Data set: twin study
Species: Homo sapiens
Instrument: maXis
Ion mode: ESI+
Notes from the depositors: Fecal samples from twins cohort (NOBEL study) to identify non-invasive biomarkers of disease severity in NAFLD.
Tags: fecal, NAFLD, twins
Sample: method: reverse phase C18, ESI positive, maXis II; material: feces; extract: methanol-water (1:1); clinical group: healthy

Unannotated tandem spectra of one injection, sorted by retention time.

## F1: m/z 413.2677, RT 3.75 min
# MZ,int
413.2625,100
147.1142,16
251.1614,15
257.0268,13
411.3438,13
198.1113,11
91.0531,11
349.1575,11
297.2345,10
309.2008,10
184.0820,10
240.1757,9
303.2065,9
339.1952,9

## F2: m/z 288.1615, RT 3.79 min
# MZ,int
288.1592,100
286.1416,16
201.0574,12
202.0602,10
135.0428,8
115.0519,6
171.0422,5
161.0639,4
156.0345,4
125.0968,3
81.0554,3
266.1447,3
136.0495,3
143.0506,3

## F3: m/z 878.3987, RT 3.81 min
# MZ,int
308.1263,100
309.1288,17
310.1401,16
326.1362,14
593.2625,10
594.2677,5
311.1459,4
590.2565,2
327.1396,2
590.7565,2
595.2750,1

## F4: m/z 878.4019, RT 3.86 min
# MZ,int
308.1262,100
309.1310,14
310.1417,13
326.1401,4
593.2612,4
594.2647,2
311.1441,2
595.2698,1

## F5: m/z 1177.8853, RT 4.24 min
# MZ,int
357.2794,100
358.2822,26
785.5931,24
786.5961,13
375.2896,7
339.2687,7
243.2119,3
359.2838,3
787.6053,3
195.1378,3
161.1314,2
147.1175,2
261.1834,2
247.1683,2

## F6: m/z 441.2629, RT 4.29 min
# MZ,int
155.0118,100
98.9802,18
229.0487,15
441.2584,11
268.2682,7
173.0150,7
307.1741,7
133.1108,6
153.0912,6
298.1542,6
113.0607,5
197.1355,5
384.1386,5
421.1633,5

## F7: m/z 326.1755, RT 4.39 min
# MZ,int
326.1768,100
165.1137,47
150.0964,19
161.0602,15
131.0499,11
103.0583,9
99.0603,8
285.1866,8
197.0944,7
165.0869,7
138.0858,6
254.1531,6
162.0626,6
106.0665,6

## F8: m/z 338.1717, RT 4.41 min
# MZ,int
338.1767,100
186.0572,14
160.0396,13
302.1475,11
187.0572,10
246.1062,10
295.9593,9
191.0395,9
305.2397,9
309.1399,9
322.2910,8
253.2016,8
154.9646,8
220.0440,7

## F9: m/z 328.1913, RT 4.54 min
# MZ,int
131.0475,100
328.1873,63
161.0595,50
103.0531,48
135.0408,15
167.1294,14
173.0636,12
227.1102,9
162.0649,9
79.0529,8
96.0457,7
238.0879,6
91.0519,5
98.9829,5

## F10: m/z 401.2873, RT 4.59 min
# MZ,int
401.2858,100
118.0881,10
399.3227,10
359.6536,8
165.1718,7
298.2630,7
338.7545,7
202.0510,7
217.1706,6
229.1987,5
280.2596,5
285.2581,5
124.9911,5
131.9307,4

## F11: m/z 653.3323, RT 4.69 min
# MZ,int
491.2799,100
309.0750,36
492.2841,32
493.2869,11
310.0788,9
307.0610,8
653.3400,7
293.0508,6
321.0717,5
492.2396,4
279.0626,3
335.0894,3
207.0781,3
308.0643,3

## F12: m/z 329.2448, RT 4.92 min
# MZ,int
329.2440,100
76.0360,22
271.2410,18
174.1150,12
201.8760,9
112.0758,8
231.2166,7
177.1286,6
299.2524,6
232.0095,5
229.1938,4

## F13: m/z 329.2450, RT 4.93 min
# MZ,int
329.2482,100
271.2408,16
310.2582,12
219.2095,11
76.0383,10
253.2133,9
312.2543,9
189.1585,8
203.1785,8
205.2088,8
231.2073,8
125.1309,8
289.2618,7
185.9603,7

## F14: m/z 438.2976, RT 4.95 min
# MZ,int
438.3026,100
266.2838,69
284.2995,64
155.0121,28
420.2835,27
267.2834,21
364.2648,21
297.2858,18
98.9811,13
238.2640,11
98.0983,10
236.9676,10
149.1238,9
286.3014,9

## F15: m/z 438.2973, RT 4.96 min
# MZ,int
266.2833,100
438.3006,92
420.2941,32
284.2982,31
364.2587,27
177.0898,10
327.1704,10
97.0872,10
129.0983,10
155.0018,10
268.2963,10
112.1102,9
267.2902,9
173.1112,9

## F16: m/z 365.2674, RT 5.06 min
# MZ,int
365.2676,100
363.2450,19
338.0999,14
320.1762,10
133.0657,8
293.1392,8
184.0725,7
297.1370,7
219.1966,7
168.0851,6
339.2142,5
357.2337,5
329.3981,4
91.0498,4

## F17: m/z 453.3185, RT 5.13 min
# MZ,int
453.3192,100
191.0482,7
154.9423,7
242.1585,7
188.1600,6
187.0218,6
129.0742,6
435.3251,6
216.1014,6
163.0062,6
330.0799,5
194.0220,5
215.1776,5
279.1832,5

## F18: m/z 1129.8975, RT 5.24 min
# MZ,int
359.2949,100
360.2979,25
341.2846,11
753.6009,8
149.1309,8
135.1160,7
323.2749,7
195.1364,6
263.2005,6
163.1463,6
249.1860,5
735.5825,4
754.6095,4
121.1007,4

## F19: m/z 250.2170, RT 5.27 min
# MZ,int
250.2164,100
81.0715,15
83.0485,14
81.0324,10
108.0798,10
98.0578,9
227.0612,9
244.1590,9
107.0455,8
124.0867,8
189.0337,8
85.0604,7
173.1384,7
119.0872,7

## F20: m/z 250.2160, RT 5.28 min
# MZ,int
250.2167,100
124.0753,5
239.1370,5
106.0438,5
231.0889,4
175.0886,4
188.1490,4
153.1623,4
120.9645,3
190.9879,3
82.0159,3
215.1777,3
221.1406,3
133.0737,3

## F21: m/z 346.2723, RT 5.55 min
# MZ,int
346.2734,100
165.0540,15
197.0067,14
139.0059,13
269.2661,13
151.0968,12
334.2192,11
141.1606,11
255.1429,10
325.2010,10
272.0792,9
321.1222,8
217.1841,8
220.1308,8

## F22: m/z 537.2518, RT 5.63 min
# MZ,int
537.2527,100
478.2328,21
405.2110,21
404.1978,19
477.2306,16
389.1775,10
419.2202,9
403.1906,7
375.1618,7
479.2437,7
420.2312,6
388.1662,5
390.1735,5
373.1451,4

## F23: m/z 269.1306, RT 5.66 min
# MZ,int
239.1175,100
228.1137,50
187.0724,17
230.1140,15
213.0973,13
181.0778,11
135.1061,10
136.0576,10
189.0625,9
155.0536,9
203.0613,9
188.0598,9
267.0994,8
204.1123,8

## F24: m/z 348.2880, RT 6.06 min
# MZ,int
287.2650,100
81.0746,86
331.2747,86
338.1047,73

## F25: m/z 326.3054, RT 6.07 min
# MZ,int
326.3072,100
309.2772,12
308.2921,8
310.2822,7
303.1823,3
247.2384,3
310.3110,3
248.1740,2
241.2276,2
109.0914,2
93.0679,2
109.1041,2
123.0950,2
302.1319,2

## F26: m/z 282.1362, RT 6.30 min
# MZ,int
252.1272,100
282.1368,63
264.1254,61
241.1221,39
243.1161,26
214.0995,26
250.1269,18
242.1279,16
207.0857,16
222.1164,16
215.1066,15
231.1172,10
253.1297,9
229.1225,7

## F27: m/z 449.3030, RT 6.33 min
# MZ,int
183.0406,100
155.0099,54
98.9819,19
127.0153,12
201.0470,10
305.2840,9
109.0996,9
184.0453,9
449.3089,8
151.0770,8
413.3396,7
81.0684,6
411.3577,6
190.0949,5

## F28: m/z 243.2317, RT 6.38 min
# MZ,int
243.2344,100
187.1774,10
209.1886,8
97.0801,6
131.1164,6
75.0390,6
97.0439,5
190.0443,5
178.1666,5
117.0915,5
207.1165,5
204.1199,4
95.0836,4
167.1578,4

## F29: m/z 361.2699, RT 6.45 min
# MZ,int
361.2709,100
197.0329,9
126.0639,9
228.0177,8
260.0992,7
304.0996,7
139.0714,7
225.0328,7
319.8639,6
290.8943,6
263.0665,6
303.1631,6
359.1669,6
217.2013,5

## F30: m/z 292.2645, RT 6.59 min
# MZ,int
292.2666,100
82.0373,18
95.0834,14
81.0330,11
129.0739,10
207.1621,10
246.1022,9
96.0395,7

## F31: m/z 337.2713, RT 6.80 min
# MZ,int
337.2741,100
131.0079,13
205.1425,11
239.0837,10
277.0880,10
220.8774,9
93.0549,9
209.0733,8
244.8426,8
295.2187,7
321.1758,7
331.2196,7
321.2615,6
193.0800,5

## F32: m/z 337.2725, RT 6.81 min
# MZ,int
337.2733,100
334.7605,4
107.0838,3
204.0285,2
312.2371,2
301.1074,2
334.2625,2
335.2656,2
165.0902,2
334.3074,2
203.1211,2
335.1597,2
178.1349,2
263.2265,2

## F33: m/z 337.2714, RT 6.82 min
# MZ,int
337.2714,100
335.1761,4
123.0409,3
113.1348,3
221.0831,3
125.0164,3
277.1811,2
335.3101,2
184.9619,2
185.0767,2
213.1237,2
296.9832,2
107.0790,2
249.2563,2

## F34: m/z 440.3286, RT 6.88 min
# MZ,int
440.3224,100
216.1395,14
213.0538,14
295.1667,13
119.0517,13
370.2233,13
176.0310,12
178.0968,12
191.0030,12
130.0790,10
265.2140,10
239.1280,9
427.3593,9
438.2389,9

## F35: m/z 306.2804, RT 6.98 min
# MZ,int
306.2798,100
126.0955,8
151.1493,7
290.0129,7
304.1252,7
304.3365,7
81.0300,6
110.0963,6
304.3118,6
223.0704,5
103.9562,5

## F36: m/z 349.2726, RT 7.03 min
# MZ,int
349.2753,100
109.1062,11
147.1103,10
237.1098,10
287.2426,8
186.8912,7
330.2590,7
301.1733,6
140.1061,5

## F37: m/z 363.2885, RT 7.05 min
# MZ,int
363.2882,100
297.0950,13
131.0851,11
229.1037,9
163.1341,7
82.0121,6
354.2451,5
361.1389,5

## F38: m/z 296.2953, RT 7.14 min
# MZ,int
296.2994,100
86.0928,11
281.1135,10
218.8608,7

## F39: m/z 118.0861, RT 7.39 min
# MZ,int
118.0833,100
76.9313,21

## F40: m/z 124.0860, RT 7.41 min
# MZ,int
124.0894,100
108.0540,5

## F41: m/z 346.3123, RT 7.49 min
# MZ,int
346.3091,100
112.0742,13
95.0922,11
105.0704,9
168.1280,8
150.0865,8
164.1141,8
83.0463,7
174.1332,6
222.1809,6
160.1121,6
252.2333,6

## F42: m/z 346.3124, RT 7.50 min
# MZ,int
346.3110,100
138.0887,9
318.3400,7
94.0759,6
81.0740,6
81.0325,5
137.1353,4
166.0921,4
166.1175,4
112.0750,4
82.0307,3
164.1051,3
79.0532,3
276.2249,3

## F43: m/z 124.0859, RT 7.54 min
# MZ,int
124.0854,100
83.0554,7
117.9578,4

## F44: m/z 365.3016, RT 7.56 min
# MZ,int
365.3030,100
253.1042,10
199.1151,9
363.1761,7
247.0919,6
263.2023,6
266.2834,5
347.2522,5
336.3260,5
350.3137,5
287.2413,5
290.1411,4
137.9778,4
348.3127,4

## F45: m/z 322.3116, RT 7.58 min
# MZ,int
322.3124,100
113.0738,11
263.0594,10
86.0962,8
117.0712,8
209.0786,7

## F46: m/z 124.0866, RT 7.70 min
# MZ,int
124.0870,100
83.0624,9

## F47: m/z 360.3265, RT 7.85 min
# MZ,int
360.3273,100
79.0551,15
98.0589,12
93.0732,11
77.0372,10
124.0766,8
149.1314,8
114.0908,8
150.0911,7
164.1075,7
136.0741,6
110.1047,5
135.0809,5
152.1066,5

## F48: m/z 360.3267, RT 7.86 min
# MZ,int
360.3239,100
136.1129,17
81.0684,11
194.1555,10
159.0909,9
193.1379,9
100.1104,8
358.2776,4

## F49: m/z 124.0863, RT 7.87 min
# MZ,int
124.0860,100
78.0174,7

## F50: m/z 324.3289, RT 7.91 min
# MZ,int
324.3261,100
126.0909,11
266.1262,9
184.0525,7
123.1141,6
96.0864,5
120.0878,5
87.0991,3

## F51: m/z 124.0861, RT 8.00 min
# MZ,int
124.0864,100
83.0586,8

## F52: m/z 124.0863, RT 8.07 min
# MZ,int
124.0868,100
107.0375,7

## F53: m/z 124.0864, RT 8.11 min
# MZ,int
124.0846,100
107.0624,16
84.0419,14
83.0625,11
106.9144,6

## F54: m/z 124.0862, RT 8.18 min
# MZ,int
124.0873,100
83.0582,4

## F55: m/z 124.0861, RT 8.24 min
# MZ,int
124.0877,100
123.0906,13
124.0334,13
123.0529,6
124.0571,5

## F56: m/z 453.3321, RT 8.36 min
# MZ,int
187.0358,100
453.3367,52
205.0483,15
81.0697,10
169.0335,10
149.0238,7
208.0460,7
315.2102,7

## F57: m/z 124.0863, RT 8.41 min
# MZ,int
124.0860,100
122.0239,4

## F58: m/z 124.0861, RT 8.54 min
# MZ,int
124.0859,100
123.0944,11
124.0387,11
123.0633,4

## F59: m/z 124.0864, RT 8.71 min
# MZ,int
124.0859,100
83.0601,4

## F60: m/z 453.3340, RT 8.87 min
# MZ,int
187.0381,100
453.3320,95
164.0795,9
187.0111,9
228.0565,7
253.1042,6
184.0312,5
205.0528,5
163.0803,5
382.2481,5
90.9772,4
205.0315,4
80.9452,4

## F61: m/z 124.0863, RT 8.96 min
# MZ,int
124.0869,100
83.0574,2

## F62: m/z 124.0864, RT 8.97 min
# MZ,int
124.0862,100
107.0607,4

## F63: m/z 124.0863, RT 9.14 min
# MZ,int
124.0868,100
83.0587,3

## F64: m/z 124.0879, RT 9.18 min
# MZ,int
124.0875,100
83.0588,2

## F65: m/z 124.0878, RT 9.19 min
# MZ,int
124.0889,100
83.0610,4
79.0588,2

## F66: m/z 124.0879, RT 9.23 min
# MZ,int
124.0879,100
83.0581,3
96.0450,2
107.0650,2

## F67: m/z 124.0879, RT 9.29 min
# MZ,int
124.0874,100
84.0429,5
83.0552,5
97.0761,3

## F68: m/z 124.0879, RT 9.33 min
# MZ,int
124.0885,100
83.0589,11
107.0598,4
82.0659,3

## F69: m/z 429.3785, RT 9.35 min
# MZ,int
429.3802,100
165.0940,63
427.3116,20
163.1132,18
191.1080,13
205.1253,9
164.0956,8
411.3654,8
289.2203,8
175.1106,8
189.1360,7
166.0967,6
160.0820,6
233.1400,6

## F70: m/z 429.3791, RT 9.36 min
# MZ,int
165.0938,100
429.3748,52
180.1074,13
133.1036,13
129.0780,12
229.1664,11
175.1124,10
159.0832,10
219.1453,10
427.3203,10
93.0702,9
138.0566,9
104.9914,9
188.0943,9

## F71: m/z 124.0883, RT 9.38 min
# MZ,int
124.0887,100
83.0590,3
84.0497,3

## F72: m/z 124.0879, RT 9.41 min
# MZ,int
124.0881,100
123.0926,12
124.0389,8
123.9636,2

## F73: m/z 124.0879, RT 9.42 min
# MZ,int
124.0881,100
83.0624,2
107.0628,2
108.0671,2

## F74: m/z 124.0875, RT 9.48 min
# MZ,int
124.0874,100
83.0632,3

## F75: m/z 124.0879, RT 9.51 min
# MZ,int
124.0882,100
83.0554,7
81.0422,5
107.0590,3

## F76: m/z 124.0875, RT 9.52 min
# MZ,int
124.0876,100
107.0629,5

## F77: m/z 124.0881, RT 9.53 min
# MZ,int
124.0873,100
83.0583,8
84.0458,4

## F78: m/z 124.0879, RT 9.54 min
# MZ,int
124.0878,100
106.0665,6
81.0351,5

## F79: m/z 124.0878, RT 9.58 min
# MZ,int
124.0865,100
83.0604,5

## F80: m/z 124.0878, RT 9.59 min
# MZ,int
124.0888,100
83.0613,9

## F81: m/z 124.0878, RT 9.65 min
# MZ,int
124.0872,100
123.0925,20
123.9673,11
124.0358,5

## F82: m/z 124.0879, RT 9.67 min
# MZ,int
124.0874,100
83.0625,12
107.0587,4

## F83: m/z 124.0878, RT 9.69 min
# MZ,int
124.0876,100
84.0638,8
83.0573,5

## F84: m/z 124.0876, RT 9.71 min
# MZ,int
124.0876,100
83.0544,8

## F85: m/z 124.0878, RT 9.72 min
# MZ,int
124.0877,100
107.0613,13
83.0602,5
83.0547,4

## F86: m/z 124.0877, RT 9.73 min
# MZ,int
124.0882,100
83.0602,17
78.0355,4

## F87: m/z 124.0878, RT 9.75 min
# MZ,int
124.0878,100
83.0622,4
107.0683,2

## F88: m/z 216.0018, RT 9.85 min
# MZ,int
173.9895,100
87.9740,13
215.9989,11
90.9739,9
198.1051,7

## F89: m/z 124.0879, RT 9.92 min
# MZ,int
124.0885,100
83.0597,3
107.0625,3
97.0752,3

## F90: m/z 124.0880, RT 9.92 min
# MZ,int
124.0880,100
83.0608,12

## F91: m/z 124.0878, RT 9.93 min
# MZ,int
124.0872,100
83.0602,3
84.0625,2
84.0453,1

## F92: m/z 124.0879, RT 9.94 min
# MZ,int
124.0883,100
83.0564,3

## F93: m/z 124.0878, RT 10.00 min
# MZ,int
124.0870,100
83.0606,11
93.0435,2
